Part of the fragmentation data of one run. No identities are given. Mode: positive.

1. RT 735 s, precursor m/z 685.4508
683.4824 (999)
226.9685 (83)
158.9744 (54)
265.9796 (50)
362.9528 (41)
383.1500 (39)
267.1828 (37)
681.4684 (35)
257.1221 (34)
653.5010 (33)
271.1039 (32)
425.7987 (31)
427.2991 (31)
552.3595 (31)
564.4943 (31)
281.2020 (30)
122.1031 (29)
548.9919 (29)
507.8310 (29)
569.3994 (29)
298.2549 (28)
304.0091 (28)

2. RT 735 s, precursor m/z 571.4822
569.3532 (999)
265.9790 (151)
569.6304 (151)
523.5977 (143)
511.2455 (109)
201.1231 (101)
266.9909 (101)
429.8250 (101)
298.2480 (97)
174.1358 (88)
555.4700 (88)
437.1754 (86)
270.2497 (84)
226.9652 (82)
254.2958 (82)
158.9716 (80)
501.3971 (80)
438.2676 (78)
189.0071 (76)
298.9393 (76)
369.1851 (76)
405.1661 (76)

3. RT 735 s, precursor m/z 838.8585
226.9661 (999)
362.9521 (338)
158.9746 (261)
702.9114 (249)
430.9453 (217)
566.9315 (217)
772.5303 (143)
634.9118 (142)
291.2139 (132)
770.8931 (123)
229.0917 (118)
265.9786 (109)
605.9448 (109)
294.9593 (101)
173.0868 (96)
771.5619 (91)
198.9892 (90)
469.9565 (88)
704.9395 (88)
334.9694 (82)
495.5756 (82)
703.9146 (80)

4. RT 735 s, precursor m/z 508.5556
284.3162 (999)
506.5959 (952)
226.9728 (858)
438.2708 (782)
421.2550 (726)
437.2659 (632)
439.1835 (594)
506.5526 (594)
129.9962 (556)
466.5279 (556)
467.5504 (556)
312.3404 (528)
184.9005 (490)
316.3299 (490)
199.1015 (481)
469.3684 (481)
440.2407 (471)
240.2917 (452)
184.1218 (443)
273.3177 (443)
298.9359 (443)
132.9985 (434)

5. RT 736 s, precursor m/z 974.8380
494.6008 (999)
495.6009 (353)
226.9668 (334)
362.9499 (288)
430.9438 (282)
838.8971 (258)
496.6017 (149)
702.9114 (122)
294.9610 (116)
903.6485 (106)
498.9525 (105)
469.9546 (102)
906.8878 (94)
566.9246 (84)
373.7604 (79)
333.9756 (78)
840.9119 (77)
158.9748 (71)
715.0159 (71)
950.7352 (71)
227.9784 (69)
301.0042 (67)

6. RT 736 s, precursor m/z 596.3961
362.9534 (999)
594.5837 (980)
430.9464 (745)
226.9645 (567)
492.5785 (503)
554.5416 (471)
525.3273 (439)
268.3174 (407)
517.5005 (407)
593.4143 (407)
526.3359 (394)
275.1371 (388)
349.2228 (363)
593.6464 (357)
373.1335 (344)
263.0669 (325)
285.3156 (325)
247.0481 (312)
467.5720 (312)
177.1244 (306)
323.1453 (306)
466.5697 (306)

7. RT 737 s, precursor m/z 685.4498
683.5411 (999)
158.9924 (140)
226.9842 (105)
227.9842 (91)
266.0026 (86)
130.0174 (85)
524.9219 (85)
271.1211 (83)
501.3955 (79)
338.3801 (76)
683.6989 (69)
411.8510 (68)
205.2032 (66)
362.9934 (66)
390.8027 (65)
463.0693 (65)
520.9210 (65)
155.1313 (63)
326.1247 (63)
470.0126 (63)
472.0862 (63)
498.1649 (63)

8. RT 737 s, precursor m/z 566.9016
226.9873 (999)
362.9838 (915)
158.9886 (664)
430.9791 (567)
363.9891 (199)
564.6978 (190)
294.9809 (157)
498.9715 (117)
520.6577 (112)
394.2928 (101)
256.2991 (99)
130.0060 (95)
464.7799 (93)
564.4576 (93)
112.0703 (90)
431.9854 (90)
563.9943 (90)
213.1773 (86)
529.4044 (86)
517.5454 (84)
90.9896 (82)
159.9958 (82)

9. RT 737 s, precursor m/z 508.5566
284.3476 (999)
466.5686 (917)
435.3058 (711)
437.3099 (690)
302.2262 (597)
442.3588 (566)
505.6099 (556)
463.3006 (546)
141.0736 (536)
464.8228 (536)
226.9863 (515)
167.0562 (505)
265.9963 (505)
506.5566 (495)
228.2696 (464)
234.1217 (464)
247.2038 (453)
128.1629 (443)
199.1327 (443)
256.3094 (443)
265.1469 (433)
467.5647 (433)

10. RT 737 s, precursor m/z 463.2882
226.9850 (999)
393.2710 (495)
257.0070 (351)
127.1666 (346)
463.2940 (311)
362.9790 (285)
196.1720 (276)
419.3803 (276)
461.2434 (245)
460.3421 (228)
90.9915 (219)
149.0415 (215)
134.1210 (210)
431.3571 (210)
158.9902 (202)
439.8901 (193)
287.6986 (188)
227.9890 (184)
460.3857 (184)
230.1490 (175)
326.9355 (175)
447.3862 (171)

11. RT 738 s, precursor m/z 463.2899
226.9700 (999)
393.2338 (923)
158.9801 (771)
419.3536 (677)
415.2993 (652)
256.9825 (584)
373.7385 (440)
397.3211 (432)
362.9511 (423)
227.9701 (415)
461.3841 (407)
272.3060 (398)
242.2638 (381)
268.3170 (381)
461.4647 (381)
294.9616 (373)
349.2090 (373)
399.2993 (373)
460.4946 (356)
149.0294 (347)
257.1229 (347)
345.8658 (347)

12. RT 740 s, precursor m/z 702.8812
226.9660 (999)
430.9434 (626)
158.9738 (345)
362.9519 (315)
498.9340 (204)
566.9281 (147)
265.9827 (128)
700.7872 (101)
419.3930 (78)
431.9444 (74)
228.9747 (71)
266.9904 (71)
215.1334 (70)
363.9491 (70)
700.4290 (70)
160.8565 (67)
445.3999 (67)
528.9971 (67)
323.2413 (64)
401.9645 (64)
90.9892 (63)
529.9222 (63)

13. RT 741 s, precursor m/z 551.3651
481.3266 (999)
508.6120 (616)
301.9561 (396)
548.6537 (396)
465.3033 (389)
228.2026 (370)
215.1175 (363)
482.3272 (331)
158.9909 (318)
395.2847 (318)
408.3111 (305)
254.3177 (292)
499.0078 (292)
184.1273 (285)
204.1385 (279)
467.2578 (279)
287.1855 (272)
297.3494 (272)
310.3575 (272)
540.4426 (272)
347.2984 (266)
549.2832 (266)

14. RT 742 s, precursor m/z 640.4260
569.3948 (999)
498.9722 (744)
226.9847 (731)
637.4920 (542)
570.3981 (529)
362.9781 (444)
638.7483 (444)
401.9961 (437)
229.0001 (424)
638.4727 (372)
158.9866 (366)
559.3550 (346)
173.1048 (313)
637.3943 (313)
339.0721 (307)
192.0598 (294)
233.0177 (294)
145.9864 (287)
430.4263 (287)
638.6896 (287)
267.0170 (281)
361.2344 (281)

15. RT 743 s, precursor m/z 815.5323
813.7740 (999)
226.9841 (631)
430.9781 (536)
362.9752 (485)
468.3660 (455)
291.2318 (433)
407.0229 (419)
526.9212 (382)
586.5164 (382)
158.9820 (375)
778.1508 (375)
150.1455 (367)
657.4645 (360)
811.6857 (352)
130.0038 (345)
225.2583 (338)
234.0141 (338)
265.9909 (338)
813.5825 (338)
152.1483 (331)
679.1786 (331)
133.0019 (323)

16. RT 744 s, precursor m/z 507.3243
437.2643 (999)
504.5488 (923)
492.5736 (746)
466.5243 (639)
441.3280 (531)
505.3540 (461)
420.9436 (398)
505.3210 (398)
438.2609 (367)
284.3137 (360)
437.2243 (354)
129.9920 (348)
268.3185 (348)
497.3382 (341)
396.4496 (335)
375.7159 (329)
410.1674 (329)
504.3338 (316)
440.8944 (310)
441.2790 (310)
505.2234 (310)
334.2359 (303)

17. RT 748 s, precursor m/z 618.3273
577.2862 (999)
521.2213 (739)
315.0555 (494)
579.2815 (465)
578.2882 (373)
523.2216 (356)
333.0646 (240)
522.2273 (218)
317.0528 (208)
335.0629 (139)
580.2846 (116)
316.0607 (114)
524.2200 (94)
562.2480 (53)
318.0581 (49)
564.2461 (45)
581.2853 (43)
191.1408 (39)
334.0693 (36)
563.2518 (33)
226.9500 (30)
615.5541 (30)

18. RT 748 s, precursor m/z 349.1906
347.1018 (999)
347.2584 (723)
331.0432 (689)
98.9900 (654)
330.2108 (637)

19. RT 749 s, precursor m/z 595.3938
525.2869 (999)
158.9620 (532)
226.9501 (474)
593.3900 (269)
310.3169 (266)
592.6221 (195)
265.9648 (165)
214.1203 (149)
253.2841 (149)
472.9226 (149)
206.0375 (146)
314.3372 (143)
407.1930 (143)
529.3241 (143)
243.1221 (139)
388.9553 (139)
280.9704 (136)
451.8800 (136)
288.1484 (133)
388.8572 (133)
482.7551 (133)
493.5727 (133)

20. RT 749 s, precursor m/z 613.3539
315.0545 (999)
577.2816 (579)
333.0663 (548)
521.2200 (543)
122.0952 (217)
123.1010 (150)
579.2770 (145)
611.4376 (138)
158.9671 (130)
611.4947 (130)
243.9358 (122)
521.1138 (120)
610.3680 (117)
299.0233 (115)
343.0654 (115)
173.1365 (110)
464.5159 (110)
287.1122 (107)
175.9579 (104)
255.2390 (104)
356.0845 (104)
609.3772 (104)

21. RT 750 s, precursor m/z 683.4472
226.9493 (999)
430.9151 (857)
613.3344 (791)
680.9796 (508)
597.3094 (466)
663.4411 (466)
551.3428 (458)
188.0956 (450)
341.0164 (425)
362.9190 (408)
681.4059 (400)
158.9643 (383)
322.0221 (375)
343.9004 (375)
537.9103 (375)
583.2527 (375)
598.8865 (375)
486.8989 (366)
612.1539 (366)
265.9567 (358)
322.7010 (358)
488.7628 (358)

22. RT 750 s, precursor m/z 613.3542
333.0634 (999)
577.2888 (985)
315.0526 (824)
521.2142 (629)
122.0959 (434)
611.3441 (380)
343.0609 (351)
226.9444 (268)
369.0855 (263)
387.2012 (249)
610.3970 (249)
310.8874 (244)
282.3254 (239)
357.2708 (239)
284.3221 (234)
392.9442 (234)
282.2943 (229)
545.2981 (224)
611.4327 (224)
253.8599 (219)
287.1212 (219)
319.0005 (219)

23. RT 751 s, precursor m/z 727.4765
727.4763 (999)
685.4487 (203)
686.4556 (184)
226.9579 (135)
430.9323 (110)
657.3852 (108)
362.9365 (96)
658.3899 (72)
315.1824 (60)
562.3827 (59)
385.8941 (58)
687.4417 (58)
598.4176 (55)
242.0879 (54)
322.2175 (53)
666.9283 (53)
667.5247 (53)
695.9180 (53)
725.5826 (53)
169.0900 (51)
481.2515 (51)
595.8836 (51)

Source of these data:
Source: Cyanobacteria
Mass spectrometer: maXis
Study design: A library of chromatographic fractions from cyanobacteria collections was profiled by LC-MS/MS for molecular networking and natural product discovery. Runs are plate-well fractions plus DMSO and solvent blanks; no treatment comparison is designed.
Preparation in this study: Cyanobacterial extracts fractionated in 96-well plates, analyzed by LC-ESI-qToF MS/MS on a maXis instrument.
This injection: method: LC-ESI-qToF MS/MS, maXis
Project: Cyanobacteria
